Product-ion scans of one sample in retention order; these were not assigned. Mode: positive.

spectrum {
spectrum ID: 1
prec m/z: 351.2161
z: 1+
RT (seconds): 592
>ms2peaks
- 351.2143/1.00
- 81.0700/0.59
- 93.0699/0.55
- 107.0854/0.38
- 259.2054/0.38
- 79.0544/0.35
- 109.1012/0.35
- 287.1636/0.34
- 119.0855/0.32
- 135.0804/0.31
}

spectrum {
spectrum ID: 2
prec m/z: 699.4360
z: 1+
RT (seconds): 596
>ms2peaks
- 369.1949/1.00
- 387.2055/0.49
- 269.1057/0.30
- 351.1843/0.25
- 333.1730/0.15
- 699.4356/0.14
- 229.0748/0.13
- 287.1161/0.10
- 247.0848/0.08
- 241.1110/0.06
}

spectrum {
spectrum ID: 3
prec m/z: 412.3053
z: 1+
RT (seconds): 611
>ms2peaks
- 412.3093/1.00
- 72.0810/0.46
- 366.3005/0.34
- 277.2159/0.32
- 118.0863/0.26
- 295.2262/0.25
- 91.0542/0.20
- 394.2957/0.20
- 119.0855/0.18
- 348.2905/0.14
}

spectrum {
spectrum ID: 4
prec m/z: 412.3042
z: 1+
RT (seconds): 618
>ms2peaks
- 412.3089/1.00
- 366.3004/0.68
- 119.0856/0.14
- 236.1645/0.13
- 72.0810/0.13
- 348.2901/0.12
- 91.0543/0.10
- 117.0699/0.10
- 394.2966/0.09
- 254.1749/0.08
}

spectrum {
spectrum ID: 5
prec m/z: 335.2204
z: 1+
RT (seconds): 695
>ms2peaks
- 335.2193/1.00
- 121.0648/0.69
- 93.0699/0.65
- 289.1792/0.40
- 91.0542/0.33
- 81.0700/0.22
- 95.0491/0.21
- 105.0699/0.20
- 119.0855/0.19
- 107.0855/0.19
}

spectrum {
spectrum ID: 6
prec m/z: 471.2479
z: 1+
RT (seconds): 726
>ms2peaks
- 471.2481/1.00
- 363.2507/0.48
- 345.2402/0.48
- 148.9976/0.21
}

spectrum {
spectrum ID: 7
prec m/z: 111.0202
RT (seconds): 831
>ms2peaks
- 88.0042/1.00
- 97.0095/0.64
- 87.0041/0.09
}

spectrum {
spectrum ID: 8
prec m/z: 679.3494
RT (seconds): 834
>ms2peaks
- 619.2921/1.00
- 559.2709/0.92
- 679.3496/0.43
- 473.2343/0.17
- 549.2870/0.16
- 503.2427/0.14
- 587.2658/0.13
- 73.0287/0.08
- 485.2348/0.08
- 633.3047/0.07
}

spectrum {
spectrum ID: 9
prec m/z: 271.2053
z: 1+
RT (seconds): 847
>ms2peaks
- 121.1012/1.00
- 131.0856/0.96
- 95.0856/0.84
- 119.0856/0.68
- 226.1438/0.66
- 149.0963/0.64
- 123.1169/0.64
- 107.0855/0.56
- 133.1014/0.53
- 81.0701/0.49
}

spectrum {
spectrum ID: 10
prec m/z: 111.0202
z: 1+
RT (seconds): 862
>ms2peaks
- 88.0043/1.00
- 97.0096/0.79
- 87.0042/0.09
- 93.0699/0.06
}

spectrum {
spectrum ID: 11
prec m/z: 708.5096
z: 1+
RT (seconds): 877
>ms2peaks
- 495.2654/1.00
- 327.0776/0.73
- 439.2040/0.66
- 607.3917/0.51
- 551.3280/0.44
- 383.1414/0.42
- 663.4529/0.24
- 496.2705/0.05
- 107.0859/0.05
- 93.0699/0.05
}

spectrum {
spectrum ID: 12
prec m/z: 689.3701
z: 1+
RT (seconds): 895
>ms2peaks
- 689.3686/1.00
- 620.2983/0.25
- 629.3499/0.25
- 459.2183/0.08
- 215.8030/0.04
- 83.1191/0.04
- 624.7176/0.04
- 208.8791/0.03
- 96.9737/0.03
}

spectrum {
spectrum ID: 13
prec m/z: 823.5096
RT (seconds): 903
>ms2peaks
- 485.2628/1.00
- 148.9978/0.55
- 361.2331/0.16
- 487.2425/0.15
- 250.2553/0.08
- 330.0878/0.07
- 230.8265/0.07
- 115.0623/0.07
}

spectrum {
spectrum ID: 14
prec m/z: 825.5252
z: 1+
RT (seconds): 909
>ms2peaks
- 485.2635/1.00
- 148.9974/0.35
- 363.2493/0.20
- 95.0855/0.07
- 825.5195/0.06
}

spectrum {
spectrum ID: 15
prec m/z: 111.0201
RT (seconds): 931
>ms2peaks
- 88.0043/1.00
- 97.0095/0.66
- 87.0040/0.05
}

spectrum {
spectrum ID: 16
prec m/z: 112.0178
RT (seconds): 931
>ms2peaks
- 89.0019/1.00
- 98.0072/0.72
- 88.0043/0.09
- 97.0096/0.07
}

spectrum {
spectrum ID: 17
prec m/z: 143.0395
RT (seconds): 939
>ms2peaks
- 137.9709/1.00
- 101.9498/0.37
- 119.9604/0.30
- 120.0235/0.18
- 71.9521/0.10
- 97.0076/0.08
}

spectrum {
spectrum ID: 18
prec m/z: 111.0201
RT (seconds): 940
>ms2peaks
- 88.0043/1.00
- 97.0095/0.71
- 83.0492/0.08
- 87.0041/0.08
- 106.0147/0.04
}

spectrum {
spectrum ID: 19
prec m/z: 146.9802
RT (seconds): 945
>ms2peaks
- 123.9644/1.00
- 124.0149/0.30
- 141.9639/0.16
- 119.0492/0.16
- 91.0542/0.11
- 105.9537/0.08
- 142.0255/0.07
- 146.9807/0.05
- 72.0810/0.05
- 105.9428/0.05
}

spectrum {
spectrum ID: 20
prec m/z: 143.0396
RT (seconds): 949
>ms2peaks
- 137.9709/1.00
- 101.9498/0.50
- 119.9604/0.41
- 120.0236/0.26
- 71.9521/0.11
- 97.0076/0.11
}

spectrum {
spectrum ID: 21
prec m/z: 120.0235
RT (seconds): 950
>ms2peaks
- 97.0076/1.00
- 120.0236/0.97
- 102.0913/0.33
- 101.9498/0.21
- 71.9521/0.15
- 78.9972/0.14
- 102.0129/0.05
- 78.9308/0.04
- 103.0542/0.04
}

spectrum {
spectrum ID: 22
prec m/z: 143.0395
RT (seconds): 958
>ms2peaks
- 137.9709/1.00
- 101.9498/0.37
- 119.9604/0.31
- 120.0235/0.20
- 71.9521/0.11
- 97.0076/0.09
}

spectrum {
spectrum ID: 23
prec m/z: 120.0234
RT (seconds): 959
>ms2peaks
- 97.0076/1.00
- 120.0236/0.88
- 101.9498/0.26
- 102.0914/0.22
- 71.9522/0.16
- 78.9972/0.12
- 102.0129/0.05
}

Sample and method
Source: Solanum lycopersicum
Mass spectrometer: Q Exactive
Study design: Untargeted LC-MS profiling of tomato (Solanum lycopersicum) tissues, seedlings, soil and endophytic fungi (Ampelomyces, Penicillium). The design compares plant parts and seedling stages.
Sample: extract: methanol-water (1:1); method: Scherzo column, positive ESI, Q Exactive; material: Seedling; time: 24h
Title: Tomato Endophyte Positive Mode
